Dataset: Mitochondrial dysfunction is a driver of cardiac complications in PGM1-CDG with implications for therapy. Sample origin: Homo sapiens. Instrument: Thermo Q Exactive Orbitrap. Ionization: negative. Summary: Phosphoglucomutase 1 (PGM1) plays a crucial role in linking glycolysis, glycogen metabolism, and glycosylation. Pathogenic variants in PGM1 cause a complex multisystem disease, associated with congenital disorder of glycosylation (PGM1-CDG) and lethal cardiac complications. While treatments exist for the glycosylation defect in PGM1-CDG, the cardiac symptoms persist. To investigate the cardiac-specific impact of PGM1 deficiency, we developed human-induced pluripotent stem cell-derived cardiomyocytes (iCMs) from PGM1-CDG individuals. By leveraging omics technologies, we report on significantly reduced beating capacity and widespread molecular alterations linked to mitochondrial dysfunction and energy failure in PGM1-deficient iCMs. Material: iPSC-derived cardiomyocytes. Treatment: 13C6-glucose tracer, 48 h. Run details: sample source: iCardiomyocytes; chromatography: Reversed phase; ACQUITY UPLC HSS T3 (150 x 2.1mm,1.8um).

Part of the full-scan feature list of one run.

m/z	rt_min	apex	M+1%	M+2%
466.365	29.65	5.3e5	-	-
199.170	29.67	3.7e6	12	-
421.307	29.67	1.1e6	25	-
130.944	29.68	1.3e7	-	-
297.243	29.68	2.9e6	18	-
324.254	29.69	1.1e6	21	-
372.294	29.69	5.9e5	-	-
362.254	29.71	3.1e6	20	-
439.318	29.71	1.2e6	30	-
269.187	29.72	6.4e5	-	-
130.944	29.73	1.3e7	-	-
205.160	29.73	6.5e6	14	-
165.041	29.73	6.3e5	-	-
379.296	29.75	1.1e6	26	-
346.249	29.76	1.7e6	20	-
407.187	29.76	4.8e5	-	-
428.313	29.77	1.0e6	24	-
657.459	29.77	6.9e5	47	-
414.286	29.78	9.0e5	25	-
320.259	29.79	5.5e5	-	-
498.355	29.79	5.1e5	-	-
380.280	29.80	5.8e6	21	-
192.139	29.80	8.4e5	-	-
413.302	29.81	1.5e7	22	3
389.257	29.81	1.6e6	21	27
272.223	29.82	3.4e6	16	-
139.076	29.82	2.5e6	9	-
213.197	29.82	4.9e5	-	-
168.176	29.82	4.7e5	-	-
130.944	29.83	1.5e7	-	-
399.286	29.83	9.4e5	-	-
296.222	29.84	2.2e6	19	-
354.264	29.84	8.1e5	-	-
482.360	29.84	4.9e5	-	-
422.338	29.84	4.9e5	-	-
284.223	29.87	5.4e6	16	-
330.228	29.87	8.6e5	-	-
340.248	29.88	9.3e5	-	-
320.199	29.88	5.5e5	-	-
247.170	29.88	5.5e5	-	-
